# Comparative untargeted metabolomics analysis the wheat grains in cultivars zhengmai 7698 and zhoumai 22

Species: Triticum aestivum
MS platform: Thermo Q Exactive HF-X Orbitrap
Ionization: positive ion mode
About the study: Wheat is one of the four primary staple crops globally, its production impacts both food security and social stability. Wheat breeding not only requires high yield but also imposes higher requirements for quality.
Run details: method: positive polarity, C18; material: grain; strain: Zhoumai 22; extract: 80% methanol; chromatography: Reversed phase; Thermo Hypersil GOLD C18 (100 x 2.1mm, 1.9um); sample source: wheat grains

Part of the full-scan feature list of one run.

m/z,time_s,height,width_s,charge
694.680,73,9.2e6,2,-
964.536,73,8.4e6,2,-
410.986,73,7.0e6,6,1
962.538,73,6.4e6,2,1
778.641,73,6.4e6,3,-
510.784,73,6.0e6,2,-
696.679,73,5.7e6,3,-
1048.496,73,5.6e6,2,-
862.603,73,4.7e6,2,-
780.640,73,4.6e6,2,-
360.833,73,4.5e6,4,-
837.595,73,4.5e6,2,1
1046.498,73,4.5e6,2,1
946.564,73,4.4e6,2,1
864.601,73,4.2e6,2,-
1132.458,73,4.1e6,2,-
530.754,73,4.0e6,2,-
753.634,73,3.8e6,2,1
922.556,73,3.7e6,2,-
914.569,73,3.7e6,2,-
418.953,74,1.7e7,2,-
586.876,74,7.7e6,2,-
502.915,74,6.4e6,2,-
670.838,74,5.9e6,2,-
630.690,74,5.1e6,2,-
420.951,74,4.5e6,2,-
465.041,75,2.8e7,2,1
376.895,75,2.3e7,2,-
334.992,75,1.2e7,2,-
218.043,75,6.4e6,3,-
235.057,75,6.4e6,3,-
280.819,75,2.9e7,2,-
282.816,75,1.7e7,2,-
181.962,75,7.9e6,2,-
421.040,75,7.8e6,2,-
227.116,75,5.7e6,3,-
194.033,75,4.9e6,5,-
246.181,76,2.8e7,2,-
114.893,76,2.3e7,3,-
282.905,76,2.0e7,3,-
130.098,76,1.9e7,3,-
158.093,76,1.8e7,3,1
116.071,76,1.3e7,3,-
356.838,76,1.2e7,2,-
176.116,76,1.2e7,3,-
452.915,76,1.2e7,3,-
284.903,76,1.1e7,3,-
284.137,76,7.8e6,2,-
454.912,76,7.1e6,2,-
432.768,76,6.1e6,2,-
116.891,76,4.0e6,3,-
456.794,76,4.0e6,2,-
528.844,76,3.7e6,3,-
259.985,76,3.7e6,3,-
266.160,76,2.5e7,2,1
455.012,76,2.2e7,3,1
154.134,76,2.0e7,2,-
116.034,76,2.0e7,2,1
192.999,76,1.6e7,3,-
214.850,76,1.5e7,3,-
344.905,76,1.5e7,3,-
110.072,76,1.1e7,3,-
247.913,76,9.9e6,3,-
187.144,76,8.5e6,2,-
170.093,76,8.5e6,3,-
551.089,76,6.9e6,3,1
528.945,76,6.2e6,2,-
176.894,76,6.1e6,3,-
196.878,76,5.6e6,3,-
530.942,76,5.4e6,2,-
169.097,76,5.3e6,2,-
224.113,76,5.1e6,4,-
418.838,76,5.0e6,2,-
363.008,76,5.0e6,3,-
417.922,76,4.9e6,2,-
152.071,76,4.9e6,3,-
514.915,76,4.7e6,3,-
123.594,76,4.4e6,4,-
321.845,76,4.4e6,2,-
162.076,76,4.4e6,6,-
382.861,76,4.3e6,3,-
517.012,77,1.5e7,4,1
291.975,77,1.3e7,3,-
222.988,77,9.9e6,3,-
209.957,77,9.3e6,3,-
310.829,77,8.1e6,3,-
379.966,77,7.3e6,3,-
373.030,77,6.6e6,4,-
383.845,77,6.2e6,2,-
345.889,77,4.4e6,2,-
480.838,77,4.3e6,2,-
185.032,77,1.6e7,3,-
475.177,77,1.6e7,4,1
127.039,77,1.4e7,3,1
254.019,77,9.7e6,4,-
155.043,77,9.3e6,4,-
357.962,77,5.5e6,3,-
155.070,77,4.9e6,4,-
143.034,77,4.4e6,5,-
181.071,77,4.1e6,4,-
